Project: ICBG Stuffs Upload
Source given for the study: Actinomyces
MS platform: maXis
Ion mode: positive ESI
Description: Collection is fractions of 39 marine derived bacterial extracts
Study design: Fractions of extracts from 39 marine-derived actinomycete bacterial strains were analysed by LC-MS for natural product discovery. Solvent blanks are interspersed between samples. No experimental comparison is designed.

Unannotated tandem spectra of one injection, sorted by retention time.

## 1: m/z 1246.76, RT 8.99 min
- 116.49 [34]
- 137.07 [31]
- 158.96 [51]
- 217.09 [29]
- 226.95 [100]
- 226.99 [34]
- 294.94 [51]
- 329.25 [33]
- 362.92 [79]
- 427.26 [29]
- 430.91 [58]
- 431.92 [27]
- 461.05 [29]
- 498.90 [61]
- 515.47 [32]
- 816.24 [38]
- 1077.61 [32]
- 1243.46 [27]

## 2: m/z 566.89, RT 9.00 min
- 90.98 [19]
- 94.66 [20]
- 100.18 [17]
- 113.48 [18]
- 158.96 [100]
- 168.45 [21]
- 191.07 [19]
- 226.81 [18]
- 226.95 [65]
- 226.98 [20]
- 280.11 [18]
- 287.11 [18]
- 297.30 [20]
- 360.84 [17]
- 390.85 [17]
- 401.98 [27]
- 431.45 [19]
- 567.06 [20]

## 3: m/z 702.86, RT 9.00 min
- 84.39 [11]
- 132.63 [12]
- 158.96 [42]
- 214.28 [11]
- 226.95 [100]
- 227.95 [17]
- 249.61 [11]
- 334.85 [13]
- 362.93 [18]
- 641.97 [10]
- 655.74 [11]
- 658.45 [11]
- 677.14 [11]
- 678.43 [10]
- 699.49 [13]
- 699.63 [12]
- 700.68 [13]
- 703.18 [15]

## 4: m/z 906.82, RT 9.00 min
- 51.61 [13]
- 102.59 [19]
- 106.95 [13]
- 158.96 [27]
- 226.95 [100]
- 294.94 [14]
- 329.24 [13]
- 361.11 [14]
- 362.93 [53]
- 375.20 [13]
- 404.98 [13]
- 430.92 [31]
- 431.93 [14]
- 498.90 [14]
- 566.88 [13]
- 585.27 [16]
- 903.77 [13]
- 905.23 [15]

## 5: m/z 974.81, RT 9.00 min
- 143.94 [10]
- 158.97 [34]
- 226.95 [100]
- 227.95 [12]
- 294.94 [29]
- 324.89 [14]
- 333.59 [11]
- 362.92 [20]
- 370.28 [11]
- 387.17 [11]
- 418.57 [10]
- 430.91 [62]
- 465.22 [19]
- 466.22 [14]
- 498.90 [18]
- 542.80 [11]
- 566.90 [16]
- 633.41 [11]

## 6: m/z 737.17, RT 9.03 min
- 90.98 [22]
- 158.96 [34]
- 191.18 [20]
- 226.95 [33]
- 228.96 [22]
- 230.97 [22]
- 277.18 [26]
- 301.16 [26]
- 329.24 [100]
- 329.65 [20]
- 330.24 [26]
- 331.28 [23]
- 397.23 [29]
- 517.21 [24]
- 546.27 [22]
- 554.67 [21]
- 601.16 [23]
- 735.57 [20]

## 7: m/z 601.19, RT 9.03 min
- 57.11 [18]
- 60.44 [18]
- 81.34 [21]
- 122.02 [22]
- 156.00 [19]
- 158.96 [18]
- 186.26 [18]
- 329.24 [100]
- 330.28 [18]
- 331.24 [18]
- 351.25 [18]
- 455.71 [19]
- 514.47 [21]
- 566.33 [19]
- 581.72 [20]
- 599.37 [24]
- 599.55 [31]
- 601.45 [22]

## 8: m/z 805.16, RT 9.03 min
- 105.39 [28]
- 158.96 [49]
- 183.06 [28]
- 226.95 [55]
- 298.95 [29]
- 329.24 [100]
- 337.18 [29]
- 397.23 [29]
- 465.21 [92]
- 466.20 [28]
- 466.23 [33]
- 712.66 [29]
- 741.54 [28]
- 779.89 [28]
- 803.43 [30]
- 803.54 [46]
- 803.64 [31]
- 805.07 [29]

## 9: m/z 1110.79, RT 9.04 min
- 118.27 [32]
- 140.49 [35]
- 158.97 [47]
- 226.95 [100]
- 234.78 [30]
- 288.81 [27]
- 329.24 [63]
- 362.93 [42]
- 397.26 [41]
- 430.92 [36]
- 433.34 [34]
- 445.04 [27]
- 465.22 [43]
- 466.20 [30]
- 498.90 [43]
- 603.37 [26]
- 635.51 [26]
- 711.22 [26]

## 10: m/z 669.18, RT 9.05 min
- 158.97 [31]
- 171.54 [22]
- 200.09 [23]
- 283.26 [41]
- 311.29 [52]
- 329.24 [100]
- 330.24 [26]
- 369.11 [22]
- 434.90 [20]
- 446.25 [20]
- 465.25 [25]
- 540.25 [22]
- 602.49 [21]
- 610.47 [35]
- 613.31 [21]
- 613.40 [27]
- 644.12 [22]
- 669.44 [75]

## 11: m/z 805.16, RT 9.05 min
- 110.04 [25]
- 158.96 [45]
- 181.08 [22]
- 206.17 [22]
- 226.95 [81]
- 226.98 [38]
- 239.17 [23]
- 255.08 [23]
- 290.87 [23]
- 329.24 [100]
- 362.93 [28]
- 401.92 [23]
- 465.22 [24]
- 467.24 [22]
- 529.42 [23]
- 761.48 [22]
- 763.24 [23]
- 803.18 [29]

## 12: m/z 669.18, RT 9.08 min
- 92.09 [43]
- 158.96 [85]
- 162.94 [41]
- 226.95 [96]
- 301.13 [38]
- 311.29 [50]
- 329.24 [100]
- 362.92 [54]
- 430.92 [43]
- 459.43 [35]
- 463.48 [34]
- 599.56 [35]
- 627.53 [33]
- 636.44 [38]
- 637.38 [46]
- 637.87 [38]
- 658.05 [37]
- 667.47 [45]

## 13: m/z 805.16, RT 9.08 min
- 98.00 [42]
- 132.98 [37]
- 158.96 [71]
- 163.08 [32]
- 226.95 [81]
- 237.12 [33]
- 262.91 [32]
- 298.14 [31]
- 298.91 [32]
- 329.24 [49]
- 330.24 [40]
- 397.22 [36]
- 408.93 [31]
- 465.21 [100]
- 465.22 [51]
- 466.22 [52]
- 471.33 [34]
- 740.15 [36]

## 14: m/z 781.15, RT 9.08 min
- 48.03 [50]
- 79.07 [54]
- 158.96 [78]
- 195.77 [46]
- 221.11 [51]
- 226.95 [100]
- 231.93 [47]
- 294.14 [47]
- 329.24 [91]
- 388.88 [50]
- 439.29 [45]
- 447.91 [50]
- 466.86 [46]
- 624.84 [49]
- 742.07 [50]
- 779.50 [95]
- 779.53 [48]
- 781.16 [72]

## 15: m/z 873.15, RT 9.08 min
- 90.98 [15]
- 139.61 [19]
- 158.96 [100]
- 159.97 [15]
- 189.58 [23]
- 190.77 [18]
- 226.95 [57]
- 226.98 [17]
- 228.95 [19]
- 295.49 [19]
- 329.24 [76]
- 362.93 [37]
- 385.17 [16]
- 397.22 [18]
- 406.92 [17]
- 446.37 [16]
- 737.62 [15]
- 839.04 [15]

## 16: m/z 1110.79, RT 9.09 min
- 111.80 [11]
- 158.96 [26]
- 160.97 [10]
- 226.95 [100]
- 235.14 [14]
- 294.93 [12]
- 294.99 [15]
- 329.25 [17]
- 362.92 [53]
- 429.79 [12]
- 430.91 [43]
- 467.15 [10]
- 498.39 [11]
- 498.89 [25]
- 526.68 [11]
- 566.89 [25]
- 663.15 [11]
- 932.68 [11]

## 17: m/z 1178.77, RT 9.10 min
- 91.58 [13]
- 149.05 [14]
- 158.96 [17]
- 200.94 [14]
- 217.19 [14]
- 220.15 [14]
- 226.95 [100]
- 294.94 [24]
- 303.87 [17]
- 325.07 [14]
- 362.92 [42]
- 430.91 [25]
- 498.89 [16]
- 549.30 [14]
- 634.88 [17]
- 635.90 [13]
- 708.58 [13]
- 932.68 [14]

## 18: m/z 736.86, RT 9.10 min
- 81.05 [26]
- 102.13 [25]
- 143.12 [24]
- 155.06 [27]
- 158.96 [70]
- 191.06 [27]
- 210.80 [24]
- 226.95 [100]
- 265.95 [24]
- 329.24 [59]
- 362.92 [28]
- 379.23 [26]
- 406.89 [26]
- 430.91 [48]
- 506.16 [25]
- 589.16 [26]
- 613.97 [24]
- 673.52 [26]

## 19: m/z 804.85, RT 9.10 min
- 48.66 [23]
- 50.00 [22]
- 153.01 [24]
- 158.96 [100]
- 174.94 [22]
- 204.20 [23]
- 214.03 [22]
- 226.95 [86]
- 329.24 [64]
- 330.27 [24]
- 362.93 [49]
- 430.92 [46]
- 438.22 [28]
- 605.90 [23]
- 628.52 [31]
- 738.97 [25]
- 790.20 [24]
- 802.85 [23]

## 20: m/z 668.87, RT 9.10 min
- 86.72 [18]
- 135.47 [17]
- 158.96 [60]
- 226.95 [100]
- 227.96 [20]
- 242.57 [24]
- 248.93 [20]
- 275.16 [17]
- 311.29 [29]
- 329.23 [40]
- 362.93 [29]
- 363.17 [17]
- 397.22 [27]
- 430.90 [27]
- 489.30 [20]
- 620.72 [23]
- 651.83 [19]
- 666.97 [18]

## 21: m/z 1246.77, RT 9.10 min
- 107.97 [13]
- 145.60 [14]
- 157.89 [12]
- 158.97 [25]
- 226.88 [13]
- 226.95 [100]
- 352.89 [14]
- 362.92 [24]
- 407.26 [12]
- 430.91 [54]
- 431.91 [12]
- 465.91 [13]
- 566.88 [15]
- 571.47 [14]
- 634.85 [15]
- 702.86 [23]
- 770.92 [12]
- 772.86 [13]

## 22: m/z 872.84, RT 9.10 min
- 90.98 [23]
- 158.96 [50]
- 159.97 [22]
- 226.95 [100]
- 228.95 [28]
- 270.97 [23]
- 277.18 [22]
- 329.24 [51]
- 362.93 [54]
- 370.19 [29]
- 430.91 [22]
- 430.92 [27]
- 507.97 [27]
- 537.23 [25]
- 613.55 [28]
- 615.47 [23]
- 623.40 [24]
- 660.82 [23]

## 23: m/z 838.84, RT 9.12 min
- 47.82 [5]
- 90.98 [5]
- 91.20 [6]
- 92.27 [5]
- 158.96 [31]
- 198.05 [6]
- 226.95 [100]
- 227.95 [14]
- 228.95 [5]
- 294.94 [5]
- 298.91 [5]
- 334.94 [5]
- 362.93 [29]
- 397.24 [5]
- 430.90 [18]
- 498.91 [7]
- 511.87 [5]
- 588.85 [7]

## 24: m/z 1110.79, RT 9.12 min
- 68.77 [11]
- 109.85 [14]
- 142.70 [14]
- 158.96 [32]
- 165.05 [12]
- 191.88 [16]
- 226.95 [100]
- 227.96 [13]
- 270.98 [11]
- 294.93 [23]
- 362.92 [40]
- 430.91 [57]
- 431.92 [15]
- 498.90 [32]
- 517.45 [12]
- 566.88 [18]
- 634.87 [18]
- 725.29 [11]

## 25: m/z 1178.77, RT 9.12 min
- 66.41 [18]
- 158.96 [44]
- 174.94 [18]
- 202.98 [21]
- 226.95 [100]
- 294.94 [42]
- 329.24 [17]
- 362.92 [68]
- 364.95 [18]
- 430.91 [46]
- 498.90 [40]
- 519.41 [17]
- 525.37 [17]
- 566.89 [30]
- 634.88 [28]
- 770.84 [35]
- 920.75 [17]
- 1047.89 [19]

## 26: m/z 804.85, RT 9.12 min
- 76.24 [14]
- 76.96 [15]
- 158.96 [37]
- 176.97 [14]
- 226.95 [100]
- 228.96 [18]
- 279.12 [18]
- 293.74 [18]
- 348.58 [16]
- 352.93 [14]
- 369.21 [18]
- 430.92 [23]
- 439.88 [17]
- 465.21 [19]
- 495.78 [14]
- 547.74 [15]
- 801.69 [15]
- 803.03 [15]

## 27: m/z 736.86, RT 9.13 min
- 69.89 [28]
- 158.96 [95]
- 164.37 [21]
- 196.05 [26]
- 226.95 [100]
- 242.92 [18]
- 267.00 [17]
- 284.84 [22]
- 329.25 [29]
- 362.92 [37]
- 416.40 [18]
- 430.91 [37]
- 575.29 [18]
- 592.90 [20]
- 617.72 [21]
- 634.89 [18]
- 701.89 [20]
- 712.83 [20]

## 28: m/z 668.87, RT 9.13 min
- 90.98 [13]
- 158.96 [56]
- 162.94 [25]
- 195.75 [14]
- 197.09 [15]
- 213.13 [13]
- 223.21 [17]
- 226.95 [100]
- 307.20 [18]
- 362.92 [20]
- 366.92 [15]
- 430.90 [13]
- 430.93 [13]
- 465.21 [16]
- 521.31 [13]
- 553.54 [15]
- 649.13 [17]
- 649.78 [17]

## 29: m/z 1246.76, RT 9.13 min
- 80.21 [19]
- 158.96 [23]
- 172.61 [18]
- 207.96 [17]
- 226.95 [100]
- 295.79 [17]
- 329.24 [18]
- 329.77 [20]
- 353.03 [20]
- 362.92 [57]
- 430.91 [39]
- 431.93 [30]
- 472.92 [17]
- 498.89 [30]
- 505.27 [18]
- 593.69 [19]
- 643.07 [17]
- 702.86 [45]

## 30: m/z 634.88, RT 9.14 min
- 120.98 [15]
- 150.90 [8]
- 158.96 [83]
- 172.50 [9]
- 226.83 [8]
- 226.88 [8]
- 226.95 [100]
- 230.92 [16]
- 286.40 [8]
- 295.93 [9]
- 311.14 [8]
- 312.29 [8]
- 389.29 [9]
- 503.45 [8]
- 512.33 [9]
- 596.30 [9]
- 614.74 [9]
- 632.32 [9]

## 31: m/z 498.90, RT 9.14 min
- 48.73 [22]
- 56.43 [18]
- 77.37 [20]
- 77.62 [18]
- 90.98 [18]
- 97.48 [21]
- 119.07 [25]
- 158.96 [100]
- 159.97 [23]
- 162.94 [36]
- 162.97 [21]
- 215.04 [22]
- 226.92 [26]
- 226.95 [96]
- 257.13 [18]
- 298.91 [25]
- 495.82 [20]
- 496.32 [19]

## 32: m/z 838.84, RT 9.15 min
- 80.06 [4]
- 82.45 [4]
- 90.98 [5]
- 95.97 [5]
- 158.96 [31]
- 226.39 [6]
- 226.89 [5]
- 226.95 [100]
- 228.95 [5]
- 254.13 [4]
- 294.94 [9]
- 362.92 [30]
- 430.91 [13]
- 498.90 [6]
- 768.48 [5]
- 781.01 [5]
- 810.59 [5]
- 838.51 [5]

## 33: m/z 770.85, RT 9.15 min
- 47.38 [4]
- 64.34 [5]
- 93.27 [4]
- 101.93 [4]
- 137.09 [4]
- 158.96 [36]
- 176.71 [5]
- 226.95 [100]
- 230.93 [4]
- 266.98 [4]
- 294.94 [5]
- 295.93 [4]
- 338.94 [4]
- 362.93 [13]
- 430.91 [13]
- 750.48 [4]
- 768.41 [4]
- 768.63 [4]

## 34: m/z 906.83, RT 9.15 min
- 107.54 [6]
- 158.59 [6]
- 158.96 [23]
- 176.93 [6]
- 217.66 [6]
- 226.95 [100]
- 228.95 [9]
- 277.13 [6]
- 283.26 [6]
- 294.94 [8]
- 362.93 [34]
- 430.91 [34]
- 498.90 [13]
- 511.87 [6]
- 566.92 [9]
- 702.86 [6]
- 847.67 [6]
- 869.00 [6]

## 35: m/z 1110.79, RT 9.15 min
- 71.30 [17]
- 123.13 [16]
- 156.33 [21]
- 226.95 [100]
- 236.82 [19]
- 245.18 [17]
- 294.94 [25]
- 362.92 [93]
- 379.92 [20]
- 430.92 [60]
- 431.92 [30]
- 439.83 [17]
- 442.90 [19]
- 468.59 [24]
- 498.90 [69]
- 498.95 [22]
- 566.89 [52]
- 1094.68 [18]

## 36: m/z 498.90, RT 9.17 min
- 83.44 [9]
- 88.69 [10]
- 107.49 [13]
- 128.74 [13]
- 130.06 [10]
- 135.09 [9]
- 158.97 [100]
- 159.96 [14]
- 174.94 [10]
- 178.91 [10]
- 182.25 [10]
- 226.95 [44]
- 230.93 [19]
- 248.93 [10]
- 399.23 [11]
- 469.26 [11]
- 496.28 [11]
- 496.31 [10]

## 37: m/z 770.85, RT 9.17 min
- 158.96 [52]
- 162.96 [5]
- 189.11 [4]
- 218.91 [4]
- 226.95 [100]
- 294.94 [6]
- 301.21 [4]
- 323.20 [5]
- 362.92 [17]
- 382.90 [4]
- 394.25 [5]
- 430.91 [6]
- 498.90 [11]
- 515.46 [4]
- 524.86 [5]
- 729.46 [5]
- 768.85 [4]
- 770.68 [5]

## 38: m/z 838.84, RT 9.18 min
- 113.00 [5]
- 115.36 [5]
- 158.96 [24]
- 159.02 [5]
- 159.96 [5]
- 178.16 [5]
- 221.66 [5]
- 226.95 [100]
- 227.96 [6]
- 294.94 [20]
- 362.92 [60]
- 430.91 [26]
- 430.96 [7]
- 431.93 [5]
- 498.89 [5]
- 556.83 [5]
- 566.89 [6]
- 568.76 [5]

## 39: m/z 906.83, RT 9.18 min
- 105.81 [7]
- 106.95 [6]
- 125.21 [6]
- 158.96 [24]
- 226.95 [100]
- 227.96 [9]
- 228.96 [5]
- 255.16 [6]
- 294.93 [7]
- 362.93 [27]
- 364.93 [6]
- 430.92 [19]
- 496.98 [6]
- 591.92 [9]
- 660.68 [6]
- 684.56 [6]
- 746.86 [6]
- 865.76 [5]

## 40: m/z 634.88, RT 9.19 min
- 47.70 [6]
- 119.03 [7]
- 121.43 [9]
- 154.06 [9]
- 157.10 [7]
- 158.96 [55]
- 173.87 [7]
- 183.25 [7]
- 209.58 [7]
- 226.95 [100]
- 228.96 [7]
- 251.12 [7]
- 294.91 [7]
- 317.24 [7]
- 350.22 [8]
- 362.92 [16]
- 413.27 [9]
- 580.55 [7]

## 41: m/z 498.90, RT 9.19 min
- 68.18 [10]
- 90.98 [10]
- 108.34 [11]
- 139.08 [10]
- 141.69 [13]
- 142.94 [10]
- 158.96 [100]
- 160.99 [12]
- 162.94 [10]
- 162.97 [10]
- 211.15 [9]
- 226.96 [32]
- 229.12 [10]
- 230.93 [18]
- 231.93 [11]
- 477.95 [14]
- 495.32 [11]
- 496.31 [9]

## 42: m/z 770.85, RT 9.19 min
- 49.05 [9]
- 49.96 [8]
- 63.46 [8]
- 135.05 [8]
- 158.96 [45]
- 164.93 [8]
- 192.38 [10]
- 226.95 [100]
- 227.95 [11]
- 228.96 [8]
- 294.93 [13]
- 303.16 [8]
- 352.88 [8]
- 362.93 [29]
- 430.91 [8]
- 493.29 [8]
- 564.43 [9]
- 566.93 [8]

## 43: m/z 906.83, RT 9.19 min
- 86.64 [5]
- 90.98 [5]
- 144.13 [5]
- 155.35 [5]
- 158.96 [17]
- 221.11 [5]
- 226.95 [100]
- 227.95 [5]
- 257.07 [6]
- 286.97 [5]
- 294.94 [10]
- 337.10 [6]
- 362.93 [36]
- 363.93 [6]
- 371.16 [5]
- 430.92 [18]
- 434.90 [5]
- 498.90 [8]

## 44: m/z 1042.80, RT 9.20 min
- 78.24 [8]
- 109.12 [9]
- 158.97 [18]
- 176.36 [10]
- 222.88 [8]
- 226.95 [100]
- 295.02 [9]
- 329.24 [10]
- 362.93 [58]
- 430.76 [10]
- 430.91 [53]
- 498.90 [12]
- 566.89 [13]
- 570.90 [9]
- 610.43 [9]
- 690.70 [8]
- 699.41 [8]
- 879.31 [8]

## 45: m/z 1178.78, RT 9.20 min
- 158.96 [32]
- 226.95 [100]
- 227.95 [18]
- 242.93 [18]
- 362.93 [25]
- 363.93 [19]
- 430.91 [60]
- 449.98 [23]
- 498.91 [27]
- 566.36 [18]
- 566.88 [30]
- 634.89 [17]
- 771.68 [17]
- 806.75 [18]
- 817.14 [24]
- 838.52 [18]
- 980.76 [27]
- 1011.69 [20]

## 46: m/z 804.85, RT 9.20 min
- 91.58 [22]
- 96.86 [25]
- 107.94 [21]
- 144.93 [23]
- 158.96 [31]
- 226.95 [100]
- 242.93 [25]
- 273.00 [22]
- 301.14 [33]
- 329.26 [23]
- 334.22 [22]
- 362.93 [27]
- 413.27 [72]
- 414.26 [23]
- 461.21 [21]
- 521.84 [27]
- 739.59 [26]
- 762.58 [23]

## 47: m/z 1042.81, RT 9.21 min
- 158.96 [22]
- 226.95 [100]
- 227.96 [13]
- 242.93 [9]
- 243.93 [10]
- 244.93 [8]
- 258.09 [10]
- 275.22 [9]
- 313.91 [8]
- 351.29 [8]
- 357.00 [8]
- 362.93 [25]
- 430.91 [40]
- 430.97 [11]
- 498.91 [9]
- 566.89 [14]
- 567.92 [14]
- 634.89 [11]

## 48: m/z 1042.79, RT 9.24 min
- 82.92 [15]
- 158.97 [32]
- 192.66 [15]
- 226.95 [100]
- 327.23 [22]
- 356.84 [17]
- 377.15 [18]
- 430.91 [58]
- 566.74 [18]
- 566.91 [22]
- 587.60 [17]
- 589.34 [14]
- 611.00 [15]
- 686.43 [17]
- 770.14 [21]
- 819.73 [17]
- 909.49 [16]
- 1042.77 [17]

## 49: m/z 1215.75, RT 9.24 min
- 47.14 [28]
- 60.90 [29]
- 158.96 [31]
- 173.07 [29]
- 226.95 [42]
- 238.91 [31]
- 358.97 [38]
- 384.19 [21]
- 493.04 [21]
- 512.02 [23]
- 566.43 [24]
- 624.77 [25]
- 715.42 [22]
- 731.72 [39]
- 744.92 [22]
- 805.05 [30]
- 846.70 [22]
- 1215.75 [100]

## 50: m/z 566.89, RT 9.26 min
- 57.29 [32]
- 83.18 [29]
- 90.97 [38]
- 95.60 [31]
- 115.07 [29]
- 136.10 [29]
- 158.96 [47]
- 175.14 [35]
- 214.90 [32]
- 224.88 [37]
- 226.96 [100]
- 234.86 [27]
- 254.12 [30]
- 291.16 [27]
- 297.11 [35]
- 300.28 [40]
- 334.80 [32]
- 371.17 [29]

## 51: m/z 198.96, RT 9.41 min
- 94.34 [48]
- 112.44 [42]
- 114.95 [40]
- 116.93 [44]
- 130.94 [46]
- 135.91 [40]
- 138.97 [44]
- 139.96 [38]
- 140.96 [48]
- 150.92 [44]
- 152.96 [50]
- 165.47 [53]
- 168.93 [78]
- 174.98 [100]
- 175.98 [41]
- 176.99 [47]
- 178.92 [42]
- 194.92 [47]

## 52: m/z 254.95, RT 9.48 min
- 75.09 [49]
- 112.99 [55]
- 160.19 [55]
- 165.90 [100]
- 167.92 [58]
- 168.93 [61]
- 169.92 [48]
- 176.90 [67]
- 181.92 [71]
- 184.91 [90]
- 185.93 [56]
- 198.93 [55]
- 200.93 [65]
- 201.92 [51]
- 205.94 [51]
- 214.96 [58]
- 226.93 [55]
- 239.91 [56]

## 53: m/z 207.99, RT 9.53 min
- 84.02 [27]
- 104.96 [29]
- 118.94 [31]
- 120.95 [27]
- 138.96 [55]
- 139.42 [41]
- 149.01 [26]
- 150.92 [29]
- 151.43 [34]
- 151.98 [30]
- 156.97 [100]
- 160.44 [28]
- 168.91 [25]
- 169.44 [42]
- 174.98 [25]
- 178.45 [81]
- 179.44 [32]
- 194.91 [30]

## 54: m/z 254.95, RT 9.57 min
- 86.71 [42]
- 97.40 [36]
- 139.34 [39]
- 148.44 [44]
- 172.92 [38]
- 173.41 [33]
- 183.91 [75]
- 185.92 [45]
- 194.91 [34]
- 198.93 [41]
- 200.87 [36]
- 208.93 [35]
- 212.95 [42]
- 216.94 [51]
- 217.44 [42]
- 232.94 [34]
- 234.95 [100]
- 240.93 [44]

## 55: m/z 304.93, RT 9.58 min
- 64.88 [29]
- 101.25 [24]
- 144.87 [24]
- 174.90 [23]
- 176.07 [29]
- 227.88 [42]
- 228.92 [25]
- 236.92 [31]
- 237.87 [39]
- 238.87 [30]
- 245.92 [45]
- 255.90 [23]
- 259.91 [38]
- 263.90 [100]
- 265.91 [23]
- 286.88 [29]
- 289.38 [28]
- 289.90 [31]

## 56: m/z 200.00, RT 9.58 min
- 87.59 [31]
- 116.93 [34]
- 117.93 [33]
- 120.97 [33]
- 123.95 [33]
- 138.96 [69]
- 139.94 [32]
- 140.96 [100]
- 141.97 [36]
- 142.02 [40]
- 156.97 [56]
- 158.97 [62]
- 163.48 [33]
- 173.95 [33]
- 174.98 [34]
- 176.98 [40]
- 178.99 [35]
- 196.90 [31]

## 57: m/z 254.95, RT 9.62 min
- 58.53 [31]
- 69.99 [27]
- 87.08 [28]
- 99.37 [27]
- 132.91 [28]
- 140.96 [29]
- 154.00 [29]
- 168.93 [52]
- 183.40 [29]
- 198.93 [51]
- 201.92 [42]
- 204.93 [27]
- 208.89 [28]
- 211.38 [28]
- 212.93 [37]
- 213.93 [31]
- 216.93 [28]
- 234.95 [100]

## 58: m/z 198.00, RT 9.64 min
- 52.64 [20]
- 89.62 [20]
- 95.98 [23]
- 96.77 [24]
- 107.00 [24]
- 116.29 [26]
- 120.95 [56]
- 122.96 [26]
- 133.05 [24]
- 137.31 [21]
- 138.96 [60]
- 138.98 [28]
- 139.95 [24]
- 140.96 [27]
- 156.97 [74]
- 171.46 [21]
- 174.97 [100]
- 176.97 [36]

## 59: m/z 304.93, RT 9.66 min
- 64.68 [28]
- 75.04 [29]
- 120.98 [28]
- 167.92 [26]
- 209.87 [37]
- 209.90 [32]
- 210.87 [31]
- 225.89 [37]
- 227.88 [100]
- 236.94 [27]
- 237.87 [38]
- 239.40 [31]
- 243.90 [30]
- 245.90 [46]
- 263.90 [82]
- 263.94 [30]
- 285.87 [27]
- 296.83 [27]

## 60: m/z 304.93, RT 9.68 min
- 144.93 [24]
- 145.21 [24]
- 150.22 [26]
- 167.91 [25]
- 192.54 [28]
- 205.00 [28]
- 209.87 [25]
- 214.87 [27]
- 221.61 [27]
- 227.88 [23]
- 237.88 [34]
- 238.08 [23]
- 245.89 [91]
- 261.83 [31]
- 263.90 [100]
- 264.91 [44]
- 265.90 [29]
- 274.91 [30]
